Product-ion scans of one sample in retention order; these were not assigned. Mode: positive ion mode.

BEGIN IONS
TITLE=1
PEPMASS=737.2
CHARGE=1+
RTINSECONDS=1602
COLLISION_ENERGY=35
719.2 81
718.3 48
701.0 114
583.3 171
575.2 255
574.6 87
565.2 297
557.1 64
547.1 112
439.1 121
421.1 277
403.2 178
385.2 255
369.1 999
368.5 193
367.2 53
355.1 233
351.1 482
333.1 59
315.1 69
277.1 59
207.1 841
END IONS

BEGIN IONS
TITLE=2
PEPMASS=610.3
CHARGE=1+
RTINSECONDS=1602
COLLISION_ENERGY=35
592.3 32
591.4 25
578.4 76
577.3 229
449.3 258
448.2 939
437.3 31
436.1 130
434.2 31
413.2 22
398.3 270
397.3 999
369.3 28
368.3 100
366.3 53
365.3 118
236.2 71
224.2 28
195.1 131
END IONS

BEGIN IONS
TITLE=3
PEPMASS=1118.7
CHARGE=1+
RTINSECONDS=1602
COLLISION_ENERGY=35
1082.3 100
1075.7 999
1074.3 220
1036.0 194
1032.1 85
1001.7 641
956.3 205
953.5 194
920.5 51
798.1 112
794.5 172
664.4 424
541.0 100
522.1 286
417.1 50
END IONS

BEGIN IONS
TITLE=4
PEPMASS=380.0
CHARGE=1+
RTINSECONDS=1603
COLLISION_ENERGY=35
311.9 999
END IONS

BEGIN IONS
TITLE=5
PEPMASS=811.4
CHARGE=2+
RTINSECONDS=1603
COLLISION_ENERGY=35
1222.6 44
1221.6 39
1166.6 38
1165.5 125
1164.6 98
1066.5 59
1065.5 49
994.5 25
802.1 27
794.2 37
793.3 44
788.6 155
787.8 34
737.9 33
736.8 999
728.0 64
723.5 28
722.7 96
681.7 42
680.5 372
679.8 128
666.2 92
END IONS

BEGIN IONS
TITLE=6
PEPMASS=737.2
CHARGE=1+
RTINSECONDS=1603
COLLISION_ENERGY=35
719.3 58
718.7 70
701.0 97
583.2 159
575.0 269
565.2 346
557.0 50
546.9 125
539.2 65
511.2 46
439.1 66
421.0 216
403.1 287
385.0 226
369.0 999
367.0 57
355.1 148
351.3 251
333.1 60
327.1 43
314.9 111
207.0 666
END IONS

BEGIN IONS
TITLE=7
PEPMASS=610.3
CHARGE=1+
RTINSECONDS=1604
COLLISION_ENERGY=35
592.3 36
591.4 28
578.3 88
577.3 253
449.2 216
448.2 999
437.2 31
436.2 118
434.2 26
398.3 245
397.3 961
369.3 25
368.2 99
366.2 38
365.3 115
236.1 71
224.2 28
195.1 157
174.2 27
END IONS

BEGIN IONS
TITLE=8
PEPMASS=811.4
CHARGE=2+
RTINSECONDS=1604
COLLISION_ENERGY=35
1223.6 41
1222.6 87
1221.6 42
1166.6 63
1165.6 140
1164.6 157
1066.5 70
1065.5 80
995.6 31
793.8 103
789.0 72
788.3 155
738.0 38
737.4 212
736.7 999
728.2 49
723.0 89
722.3 51
681.0 158
680.2 460
666.5 140
665.8 52
END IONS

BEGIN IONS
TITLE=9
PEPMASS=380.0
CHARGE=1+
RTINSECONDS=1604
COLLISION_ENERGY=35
311.9 999
END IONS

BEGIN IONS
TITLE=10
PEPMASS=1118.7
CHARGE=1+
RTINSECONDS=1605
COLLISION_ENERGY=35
1100.4 124
1058.1 405
1032.5 183
1005.8 223
967.7 396
956.2 229
948.0 186
938.5 999
811.1 510
696.4 71
601.4 44
550.9 126
523.1 104
444.2 491
END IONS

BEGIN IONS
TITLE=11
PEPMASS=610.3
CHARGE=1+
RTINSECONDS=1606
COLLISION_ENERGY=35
592.2 30
591.2 23
578.3 105
577.3 209
449.2 280
448.2 999
437.1 41
436.1 140
434.2 30
398.3 298
397.2 963
380.2 23
369.3 30
368.2 115
366.3 44
365.2 120
236.1 75
224.2 28
195.1 126
END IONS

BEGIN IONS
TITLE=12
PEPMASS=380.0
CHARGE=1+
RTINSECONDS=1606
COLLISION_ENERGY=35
311.9 999
END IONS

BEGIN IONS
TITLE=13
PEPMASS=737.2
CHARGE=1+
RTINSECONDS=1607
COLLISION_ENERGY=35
718.9 165
701.0 128
583.1 284
574.9 300
574.2 76
565.1 351
556.8 68
547.1 171
529.1 65
521.1 57
439.1 52
421.2 267
403.1 264
385.1 211
369.1 999
367.0 117
355.0 254
351.2 326
333.1 87
315.1 83
277.1 89
207.2 649
END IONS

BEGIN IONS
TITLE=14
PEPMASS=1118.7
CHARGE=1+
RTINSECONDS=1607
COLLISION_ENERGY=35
1016.6 646
992.8 557
974.3 381
956.7 544
906.3 510
894.2 999
679.7 163
666.7 338
627.2 167
614.4 205
491.3 327
451.3 543
371.5 444
END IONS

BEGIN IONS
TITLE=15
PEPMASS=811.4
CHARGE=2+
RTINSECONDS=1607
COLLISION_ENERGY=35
1222.5 56
1221.5 50
1166.5 37
1165.6 133
1164.5 199
1066.5 49
1065.4 60
995.5 27
994.5 41
801.8 44
793.5 97
788.9 49
788.1 182
737.5 134
736.6 999
727.7 44
722.7 95
680.9 87
680.1 473
666.6 97
665.9 48
308.2 29
END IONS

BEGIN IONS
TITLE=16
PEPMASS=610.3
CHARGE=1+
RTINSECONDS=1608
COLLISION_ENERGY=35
592.4 38
591.3 24
578.3 90
577.3 264
449.2 295
448.2 998
437.1 35
436.3 133
434.2 31
413.3 22
398.2 277
397.2 999
369.2 26
368.2 97
366.2 42
365.3 99
348.2 21
236.1 68
224.3 25
195.2 163
192.2 22
174.1 22
END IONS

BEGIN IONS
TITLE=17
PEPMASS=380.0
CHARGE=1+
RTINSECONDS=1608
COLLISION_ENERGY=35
311.9 999
END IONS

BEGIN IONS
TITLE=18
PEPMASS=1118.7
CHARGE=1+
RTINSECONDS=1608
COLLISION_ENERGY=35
1100.5 333
1005.6 985
960.2 251
956.0 540
902.4 517
867.5 731
766.1 999
761.1 314
687.9 496
588.4 328
485.0 351
END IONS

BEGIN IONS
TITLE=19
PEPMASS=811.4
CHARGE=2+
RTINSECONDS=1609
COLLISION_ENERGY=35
1222.6 53
1221.6 64
1165.6 122
1164.6 126
1066.5 50
1065.5 73
995.5 29
994.5 34
802.2 40
801.6 30
794.0 56
793.2 60
788.6 145
787.9 83
737.5 195
736.6 999
728.1 39
723.4 36
722.7 94
680.5 331
679.8 274
666.2 115
END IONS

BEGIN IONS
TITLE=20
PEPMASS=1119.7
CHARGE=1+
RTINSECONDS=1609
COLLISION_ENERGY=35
1101.2 368
1008.0 83
957.7 304
957.0 132
948.3 525
930.9 350
921.3 199
895.4 141
849.4 180
817.0 559
811.1 635
733.7 999
614.3 188
538.3 254
END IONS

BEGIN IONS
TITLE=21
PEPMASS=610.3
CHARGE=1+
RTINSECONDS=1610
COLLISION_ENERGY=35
592.4 35
578.3 117
577.3 219
449.2 328
448.2 999
437.2 45
436.2 115
435.6 27
434.4 30
398.2 310
397.2 965
369.3 30
368.2 116
366.3 59
365.2 120
348.2 22
336.2 24
236.2 74
196.1 22
195.1 149
174.2 29
END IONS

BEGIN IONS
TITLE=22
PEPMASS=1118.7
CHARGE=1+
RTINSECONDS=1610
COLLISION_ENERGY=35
1102.1 702
1100.7 627
1074.7 166
1059.6 97
1052.3 348
1046.6 157
1029.8 222
999.9 350
998.0 178
982.1 574
980.1 271
956.4 999
864.5 62
850.7 221
794.2 367
711.3 76
668.2 697
667.0 76
651.4 166
555.4 145
374.8 813
END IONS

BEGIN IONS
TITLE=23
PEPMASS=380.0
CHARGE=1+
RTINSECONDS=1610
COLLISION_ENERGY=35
311.9 999
END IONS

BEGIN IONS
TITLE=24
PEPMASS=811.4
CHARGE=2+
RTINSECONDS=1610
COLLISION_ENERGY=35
1222.5 63
1221.5 43
1166.7 62
1165.6 162
1164.5 126
1066.5 73
1065.5 55
994.3 35
802.1 50
793.6 90
788.9 59
788.2 145
738.1 43
737.0 999
736.3 327
728.0 40
723.6 44
722.7 160
681.0 107
680.1 496
666.3 182
308.2 34
END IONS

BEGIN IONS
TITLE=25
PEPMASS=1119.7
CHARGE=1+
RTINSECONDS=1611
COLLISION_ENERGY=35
1101.4 858
1099.5 450
1060.4 380
1040.5 373
987.8 239
957.3 682
921.2 351
909.0 392
895.3 90
894.3 999
811.0 208
639.5 380
635.0 742
END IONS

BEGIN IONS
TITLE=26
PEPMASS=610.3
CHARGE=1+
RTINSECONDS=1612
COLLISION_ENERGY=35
592.3 31
591.3 32
578.3 92
577.3 236
449.2 201
448.2 999
437.2 37
436.1 141
434.1 30
398.3 224
397.3 990
380.4 21
369.3 24
368.2 113
366.3 37
365.3 130
348.2 21
236.2 85
224.2 30
196.2 21
195.1 130
174.2 24
END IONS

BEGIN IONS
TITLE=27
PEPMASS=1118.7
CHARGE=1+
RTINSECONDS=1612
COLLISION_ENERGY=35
1100.8 198
1037.1 999
894.5 319
814.5 241
740.7 81
727.2 317
END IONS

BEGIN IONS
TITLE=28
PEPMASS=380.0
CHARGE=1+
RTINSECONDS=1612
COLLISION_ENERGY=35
311.9 999
END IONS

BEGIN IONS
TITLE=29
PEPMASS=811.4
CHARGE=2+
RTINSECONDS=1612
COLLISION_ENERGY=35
1222.6 53
1221.6 57
1166.7 26
1165.5 103
1164.6 155
1066.5 42
1065.4 60
994.4 33
801.7 60
793.8 49
793.0 43
789.0 35
788.1 207
737.5 185
736.6 999
727.7 36
722.7 111
680.5 300
679.8 275
667.0 25
666.1 127
308.2 30
END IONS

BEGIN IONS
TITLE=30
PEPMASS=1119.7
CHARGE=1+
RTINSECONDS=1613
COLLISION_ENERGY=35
1105.0 999
1103.1 846
1101.3 741
1093.3 935
1021.6 711
972.6 254
962.3 561
950.0 442
939.4 476
890.5 277
873.5 316
828.2 306
745.1 298
722.3 435
697.7 283
646.6 187
583.4 673
468.4 156
END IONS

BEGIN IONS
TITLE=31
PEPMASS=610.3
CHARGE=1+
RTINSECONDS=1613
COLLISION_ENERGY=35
592.3 38
591.5 21
578.3 98
577.3 219
449.2 300
448.2 999
437.2 36
436.1 148
434.2 28
413.3 20
398.3 286
397.2 950
369.3 31
368.2 119
366.3 50
365.2 120
236.2 81
224.1 23
195.1 155
174.1 23
END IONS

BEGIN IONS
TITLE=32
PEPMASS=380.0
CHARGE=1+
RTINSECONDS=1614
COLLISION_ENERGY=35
312.0 999
END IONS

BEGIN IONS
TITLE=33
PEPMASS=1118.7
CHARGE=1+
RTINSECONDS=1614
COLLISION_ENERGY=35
1100.9 481
1091.7 576
1054.5 407
1045.9 112
971.9 196
956.5 999
955.4 327
954.4 384
712.5 210
706.6 653
685.5 90
683.3 485
678.8 441
523.5 690
END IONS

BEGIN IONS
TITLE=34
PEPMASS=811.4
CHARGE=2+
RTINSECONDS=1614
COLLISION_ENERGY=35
1222.6 35
1221.5 51
1166.6 36
1165.6 124
1164.5 104
1066.5 51
1065.6 65
994.4 37
801.8 71
794.0 42
793.1 65
789.1 51
788.1 175
737.6 166
736.7 999
727.7 33
723.4 33
722.6 98
680.9 163
680.1 430
667.0 32
666.2 136
END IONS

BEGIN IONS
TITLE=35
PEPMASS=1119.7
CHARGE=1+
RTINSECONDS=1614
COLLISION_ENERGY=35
1101.8 541
1085.2 784
1083.6 137
1082.8 478
1059.8 691
1008.5 292
878.2 436
758.2 999
644.3 453
410.1 688
END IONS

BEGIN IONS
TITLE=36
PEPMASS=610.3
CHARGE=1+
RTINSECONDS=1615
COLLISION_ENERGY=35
592.3 31
591.3 21
578.4 106
577.2 194
449.2 263
448.2 976
437.2 32
436.1 146
434.2 39
413.3 21
404.2 21
398.3 230
397.3 999
380.1 25
369.3 21
368.3 104
366.3 37
365.2 114
236.2 86
224.1 26
195.2 130
174.1 39
END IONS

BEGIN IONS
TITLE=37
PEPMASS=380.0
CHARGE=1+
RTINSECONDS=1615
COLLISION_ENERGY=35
312.0 999
END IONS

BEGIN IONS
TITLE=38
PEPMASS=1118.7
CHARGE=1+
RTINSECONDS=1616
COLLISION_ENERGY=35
1100.0 999
1099.1 129
1026.2 218
1020.8 168
1001.1 51
956.4 417
945.9 246
795.3 88
792.4 197
757.4 294
735.9 144
728.1 632
684.7 181
682.5 145
501.4 61
486.3 85
END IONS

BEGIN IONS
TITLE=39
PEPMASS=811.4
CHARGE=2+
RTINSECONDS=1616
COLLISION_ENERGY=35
1222.6 76
1221.6 84
1166.6 61
1165.6 136
1164.6 245
1066.5 60
1065.5 102
995.5 43
994.4 64
801.8 106
794.0 96
793.2 102
788.6 187
787.8 130
737.0 999
736.3 817
727.6 90
723.1 125
722.4 82
680.5 537
679.8 391
666.1 191
END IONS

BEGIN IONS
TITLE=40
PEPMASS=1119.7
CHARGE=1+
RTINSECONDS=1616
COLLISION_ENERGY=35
1104.8 999
1091.2 34
1083.3 226
1055.9 229
1048.5 62
981.5 103
957.9 138
939.3 359
920.7 270
875.1 85
850.2 76
809.3 171
760.0 102
747.4 133
679.4 109
607.3 78
486.7 103
END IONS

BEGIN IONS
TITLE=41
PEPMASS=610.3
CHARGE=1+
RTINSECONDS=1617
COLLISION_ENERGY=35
592.2 33
591.2 26
578.3 114
577.3 235
449.3 320
448.2 928
437.1 39
436.0 162
434.3 28
404.2 24
398.3 338
397.2 999
369.2 32
368.1 115
366.2 61
365.2 126
236.2 75
224.3 24
196.1 28
195.1 159
174.1 25
END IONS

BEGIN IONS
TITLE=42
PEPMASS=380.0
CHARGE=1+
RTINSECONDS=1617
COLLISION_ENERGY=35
312.0 999
END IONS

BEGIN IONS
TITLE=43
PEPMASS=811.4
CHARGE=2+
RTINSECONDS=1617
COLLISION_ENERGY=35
1222.5 63
1221.4 78
1166.5 48
1165.5 206
1164.6 238
1066.5 79
1065.4 107
994.4 67
802.1 92
793.9 85
793.2 112
789.0 106
788.2 254
737.0 999
736.4 749
727.7 47
723.6 40
722.7 225
681.0 147
680.1 807
666.8 60
666.1 209
END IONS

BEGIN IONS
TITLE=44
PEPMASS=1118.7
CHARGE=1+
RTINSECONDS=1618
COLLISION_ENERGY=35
1059.4 645
938.5 573
817.5 999
500.2 841
END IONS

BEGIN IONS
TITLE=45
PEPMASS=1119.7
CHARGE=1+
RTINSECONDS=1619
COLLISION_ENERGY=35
1101.5 999
1047.9 233
1018.2 186
961.3 283
939.2 396
898.7 412
895.1 394
890.0 179
871.4 421
865.4 412
800.0 306
795.2 771
745.3 274
729.7 207
522.0 851
496.1 151
482.0 468
390.7 493
END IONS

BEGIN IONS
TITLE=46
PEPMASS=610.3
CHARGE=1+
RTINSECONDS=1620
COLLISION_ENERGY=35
592.3 37
591.2 22
578.4 88
577.3 222
449.3 273
448.2 999
437.3 27
436.2 139
435.5 24
434.2 31
398.3 290
397.2 973
369.3 27
368.2 96
366.3 48
365.2 112
348.3 22
336.2 22
236.2 87
224.1 26
195.1 154
174.2 27
END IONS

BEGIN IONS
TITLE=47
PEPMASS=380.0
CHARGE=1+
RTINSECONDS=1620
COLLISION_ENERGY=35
311.9 999
END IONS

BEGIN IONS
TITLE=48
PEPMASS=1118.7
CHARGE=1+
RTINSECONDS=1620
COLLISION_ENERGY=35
1101.6 734
1100.5 319
1074.1 999
988.0 431
956.5 437
894.1 303
855.6 534
826.9 456
759.6 517
732.4 161
END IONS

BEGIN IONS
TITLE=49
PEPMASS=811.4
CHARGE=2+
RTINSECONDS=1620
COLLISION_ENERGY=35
1222.6 48
1221.6 67
1166.6 35
1165.6 110
1164.5 145
1066.5 32
1065.5 63
994.5 43
801.7 43
793.6 67
792.9 34
789.0 28
788.1 186
737.5 203
736.6 999
727.7 42
723.1 92
722.3 67
681.0 102
680.1 507
666.5 75
665.8 56
END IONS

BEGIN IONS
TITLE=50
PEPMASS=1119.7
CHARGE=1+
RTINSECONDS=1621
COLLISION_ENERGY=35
1101.5 354
1089.2 297
1084.1 466
1083.2 776
1055.5 999
1023.2 929
956.6 258
776.1 183
758.3 157
703.2 466
607.8 328
END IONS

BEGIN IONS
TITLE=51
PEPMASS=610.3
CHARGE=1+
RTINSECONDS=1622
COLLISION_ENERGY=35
593.3 31
592.2 31
578.4 124
577.3 200
449.3 417
448.2 999
437.3 81
436.2 130
413.3 30
398.3 456
397.2 877
380.4 29
369.3 54
368.2 93
366.2 88
365.2 101
237.2 24
236.2 71
224.3 27
196.1 28
195.1 138
174.2 24
END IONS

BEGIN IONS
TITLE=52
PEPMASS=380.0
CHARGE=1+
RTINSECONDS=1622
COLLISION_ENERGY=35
312.0 999
END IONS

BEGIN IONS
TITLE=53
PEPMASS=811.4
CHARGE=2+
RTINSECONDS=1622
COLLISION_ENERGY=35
1222.6 51
1221.6 57
1166.6 31
1165.6 102
1164.5 143
1066.4 45
1065.5 57
994.4 42
802.0 39
794.0 50
793.1 62
789.1 32
788.4 103
787.8 60
737.5 164
736.6 999
728.1 45
723.6 42
722.6 106
680.9 107
680.1 482
666.1 124
END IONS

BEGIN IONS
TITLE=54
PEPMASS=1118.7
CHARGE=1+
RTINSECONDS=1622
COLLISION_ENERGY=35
1100.9 999
1086.6 370
1058.1 411
1054.5 181
1052.7 472
1031.6 110
973.3 123
937.0 531
911.8 489
900.1 332
879.9 274
860.6 451
853.2 401
794.4 324
758.0 420
END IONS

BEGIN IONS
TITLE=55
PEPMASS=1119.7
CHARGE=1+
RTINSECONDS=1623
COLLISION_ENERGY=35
1101.1 390
1100.0 320
1065.0 136
1060.0 145
1025.4 284
1015.1 999
1003.6 159
958.4 80
954.6 180
837.4 352
795.4 56
776.4 172
763.0 364
710.2 654
695.0 234
632.0 199
605.8 123
584.4 43
340.5 209
END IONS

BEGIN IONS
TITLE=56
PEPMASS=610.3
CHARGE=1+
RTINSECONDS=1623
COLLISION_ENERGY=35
592.2 37
591.2 21
578.3 91
577.3 262
449.2 247
448.2 980
437.3 36
436.2 153
434.2 31
398.3 265
397.2 999
369.2 28
368.2 108
366.2 52
365.2 130
236.1 78
224.2 20
195.1 150
192.2 25
174.2 33
END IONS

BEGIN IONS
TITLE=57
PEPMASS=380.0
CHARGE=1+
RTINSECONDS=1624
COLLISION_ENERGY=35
311.9 999
END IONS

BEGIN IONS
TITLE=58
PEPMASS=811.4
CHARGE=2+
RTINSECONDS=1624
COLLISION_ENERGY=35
1222.5 46
1221.6 54
1165.5 106
1164.5 131
1066.5 48
1065.5 64
994.4 49
801.7 56
794.1 52
793.3 79
789.0 57
788.2 171
737.5 150
736.7 999
728.6 31
727.7 42
723.0 88
722.3 43
681.1 83
680.1 508
666.6 100
665.8 47
END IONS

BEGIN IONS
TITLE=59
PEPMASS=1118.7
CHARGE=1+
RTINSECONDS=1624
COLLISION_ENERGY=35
1092.2 652
1086.4 354
1054.0 290
1019.3 393
938.2 611
922.6 630
852.1 320
809.7 985
645.4 319
609.0 999
501.2 955
428.4 615
END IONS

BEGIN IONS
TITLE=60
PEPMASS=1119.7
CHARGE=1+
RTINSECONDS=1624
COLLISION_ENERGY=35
1104.9 231
1101.8 278
1101.0 438
1057.5 332
1055.4 384
1009.5 291
962.9 471
957.2 397
947.7 125
939.4 252
933.6 633
905.3 155
895.3 272
856.8 295
828.2 300
818.3 322
807.5 216
795.7 999
782.0 172
777.2 278
427.3 303
366.2 403
END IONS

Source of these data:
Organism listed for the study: Brassica oleracea var. capitata
MS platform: LTQ-FT (Thermo Fisher Scientific)
Run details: tissue: leaf; cultivar: YR Seisyun; organism: Brassica oleracea var. capitata
Title: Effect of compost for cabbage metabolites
